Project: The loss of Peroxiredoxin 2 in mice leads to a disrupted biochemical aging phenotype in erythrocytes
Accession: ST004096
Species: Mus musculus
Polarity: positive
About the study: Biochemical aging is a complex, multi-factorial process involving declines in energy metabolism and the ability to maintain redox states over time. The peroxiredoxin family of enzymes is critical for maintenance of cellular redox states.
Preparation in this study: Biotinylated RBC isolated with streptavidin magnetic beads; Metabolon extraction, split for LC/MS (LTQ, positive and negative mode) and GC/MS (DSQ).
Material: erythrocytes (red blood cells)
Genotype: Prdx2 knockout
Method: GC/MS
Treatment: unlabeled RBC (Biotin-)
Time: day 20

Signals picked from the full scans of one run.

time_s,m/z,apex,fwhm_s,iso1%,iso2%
245,116.2,2.2e5,1,-,-
245,268.1,2.2e5,1,-,-
245,223.2,2.2e5,1,-,-
245,144.0,2.0e5,1,-,-
245,205.1,1.9e5,1,-,-
245,119.0,1.9e5,1,-,-
245,118.1,1.6e5,1,-,-
245,167.1,1.6e5,1,-,-
245,121.0,1.6e5,1,-,-
245,191.1,1.6e5,5,-,-
245,102.1,1.4e5,1,-,-
245,250.2,1.3e5,1,-,-
245,225.1,1.2e5,1,22,-
245,99.0,1.2e5,2,-,-
245,170.1,1.2e5,2,-,-
245,66.1,1.1e5,2,-,-
245,171.1,1.1e5,1,-,-
245,122.1,1.1e5,1,-,-
245,155.3,1.0e5,1,-,-
245,105.1,1.0e5,1,-,-
245,136.0,1.0e5,1,-,-
245,172.3,9.4e4,1,-,-
245,107.0,9.0e4,1,-,-
245,259.3,8.7e4,1,-,-
245,68.2,8.1e4,1,-,-
245,142.0,7.9e4,1,-,-
245,63.1,7.8e4,1,-,-
245,84.2,7.7e4,1,-,-
245,260.0,7.7e4,1,-,-
245,113.1,7.6e4,2,-,-
245,60.2,7.6e4,1,-,-
245,98.2,6.9e4,1,-,-
245,137.6,6.8e4,1,-,-
245,265.1,1.8e5,2,-,-
245,130.1,1.4e5,2,-,-
245,87.0,1.3e5,1,-,-
245,196.1,1.3e5,2,-,-
245,61.1,9.7e4,1,-,-
245,55.1,9.4e4,3,-,-
245,123.1,8.3e4,2,-,-
245,85.1,8.0e4,1,-,-
245,89.1,7.9e4,1,-,-
245,194.2,7.5e4,1,-,-
245,219.8,6.7e4,1,-,-
245,81.0,6.3e4,1,-,-
246,193.1,1.1e5,3,-,-
247,95.8,9.9e4,2,-,-
247,102.2,8.7e4,1,-,-
249,206.5,1.9e5,2,-,-
249,191.1,1.6e5,3,-,-
250,188.3,1.8e5,2,-,-
250,295.2,1.6e5,1,-,-
250,71.8,1.4e5,3,-,-
250,131.1,6.5e4,2,-,-
250,86.4,7.4e4,2,-,-
250,72.1,2.4e5,3,-,-
251,146.2,9.8e4,2,-,-
251,116.0,8.9e4,2,-,-
252,70.0,8.1e4,3,-,-
252,318.0,1.5e5,1,28,29
252,225.0,1.1e5,2,24,25
252,221.2,6.6e4,3,-,-
252,66.3,6.6e4,1,-,-
252,170.1,8.8e4,2,-,-
252,84.0,7.7e4,8,-,-
252,116.2,7.3e4,3,-,-
252,207.9,1.0e5,3,-,-
253,71.7,1.1e5,2,-,-
253,130.7,7.8e4,3,-,-
253,119.3,6.3e4,3,-,-
253,131.1,2.1e5,2,-,-
253,59.1,1.3e5,1,-,-
253,173.2,1.2e5,1,-,-
253,281.5,9.8e4,1,-,-
253,131.3,1.9e5,2,-,-
253,85.2,1.2e5,1,-,-
253,100.1,8.0e4,2,-,-
253,71.2,7.8e4,2,-,-
254,56.2,9.1e4,3,-,-
254,187.2,1.0e5,2,-,-
254,172.3,1.4e5,1,-,-
255,206.4,8.5e4,1,-,-
255,143.1,6.9e4,1,-,-
255,72.2,2.3e5,2,-,-
256,119.2,6.9e4,1,-,-
256,132.7,6.4e4,4,-,-
256,187.6,1.0e5,5,-,-
256,96.1,7.0e4,2,-,-
257,71.9,1.4e5,4,-,-
257,193.1,7.7e4,2,-,-
257,66.1,7.6e4,4,-,-
258,57.2,1.5e5,2,-,-
259,130.9,6.7e4,2,-,-
259,295.2,1.1e5,1,-,-
259,145.7,9.4e4,2,-,-
259,205.8,7.4e4,3,-,-
259,205.5,6.4e4,2,-,-
259,282.2,6.3e4,1,-,-
260,100.1,1.5e5,3,-,-
260,173.1,1.1e5,1,-,-
262,150.9,9.3e4,2,-,-
262,114.2,2.7e5,1,-,-
262,187.1,1.3e5,1,-,-
262,128.4,1.2e5,2,-,-
262,142.7,9.9e4,2,-,-
262,204.2,8.6e4,1,-,-
262,163.1,7.3e4,1,-,-
262,205.3,6.7e4,1,-,-
262,89.9,6.5e4,1,-,-
262,175.1,2.8e5,1,13,18
262,89.1,2.6e5,1,-,-
262,56.1,2.4e5,1,-,-
262,51.1,2.3e5,1,-,-
262,203.2,2.3e5,1,-,-
262,143.3,2.0e5,1,-,-
262,86.1,1.9e5,1,-,-
262,53.1,1.7e5,1,-,-
262,105.1,1.7e5,1,-,-
262,104.1,1.5e5,1,-,-
262,194.2,1.4e5,1,18,9
262,217.4,1.2e5,1,-,-
262,113.0,1.2e5,2,-,-
262,85.2,1.1e5,1,-,-
262,186.1,1.0e5,1,-,-
262,54.3,8.7e4,1,-,-
262,142.2,8.5e4,2,-,-
262,64.6,7.8e4,2,-,-
262,98.5,6.6e4,1,-,-
262,65.1,1.4e5,1,-,-
262,113.3,1.0e5,1,-,-
262,94.0,1.0e5,1,-,-
262,78.2,9.0e4,2,-,-
262,84.2,6.4e4,2,-,-
263,267.2,8.0e4,2,28,19
264,131.2,1.0e5,1,-,-
264,149.4,7.4e4,1,-,-
265,93.2,6.7e4,2,-,-
266,103.1,9.4e4,1,-,-
267,169.9,8.4e4,3,-,-
267,96.1,7.5e4,4,-,-
267,205.3,6.4e4,1,-,-
268,206.3,1.0e5,7,-,-
268,267.0,9.2e4,1,-,-
268,146.5,3.0e5,3,-,-
268,76.1,2.6e5,1,-,-
268,99.5,2.6e5,1,-,-
268,58.1,2.3e5,1,-,-
268,102.0,2.3e5,1,-,-
268,145.4,2.1e5,2,-,-
268,189.2,1.5e5,1,-,-
268,55.2,9.6e4,2,-,-
268,152.1,9.0e4,1,-,-
268,130.2,8.3e4,2,-,-
268,119.4,8.1e4,3,-,-
268,87.0,7.4e4,1,-,-
268,150.4,7.1e4,1,-,-
268,116.0,7.0e4,4,-,-
268,101.1,6.7e4,1,-,-
268,114.2,6.6e4,1,-,-
268,106.3,6.3e4,1,-,-
268,191.1,3.1e5,1,-,-
268,59.1,2.9e5,1,11,23
268,71.1,2.3e5,1,-,-
268,190.1,1.8e5,1,-,-
268,177.2,1.8e5,1,15,12
268,144.0,1.7e5,1,-,-
268,70.1,1.6e5,1,-,-
268,133.1,1.5e5,2,-,-
268,287.2,1.3e5,1,25,-
268,86.1,1.3e5,1,-,-
268,151.1,1.2e5,1,-,-
268,107.1,1.0e5,2,-,-
268,84.1,1.0e5,1,-,-
268,63.1,1.0e5,1,-,-
268,81.0,9.5e4,1,-,-
268,117.0,9.4e4,1,-,-
268,180.2,9.1e4,1,20,-
268,149.9,9.0e4,1,-,-
268,145.0,8.8e4,2,-,-
268,60.0,7.5e4,1,-,-
268,218.2,7.3e4,1,-,-
268,50.4,7.1e4,2,-,-
268,54.4,6.8e4,1,-,-
269,225.1,2.2e5,1,17,11
269,131.1,1.5e5,2,-,-
269,145.9,1.3e5,1,-,-
269,57.2,1.2e5,1,-,-
269,317.9,9.4e4,2,-,-
269,87.5,9.0e4,2,-,-
269,187.8,1.9e5,2,-,-
269,221.1,8.0e4,2,-,-
269,144.4,6.7e4,2,-,-
271,66.0,1.4e5,1,-,-
272,71.3,1.1e5,3,-,-
272,84.0,7.0e4,2,-,-
273,267.1,7.3e4,3,-,-
274,66.5,7.3e4,2,-,-
275,206.1,6.3e4,1,-,-
275,71.2,7.3e4,2,-,-
276,281.1,1.8e5,3,-,-
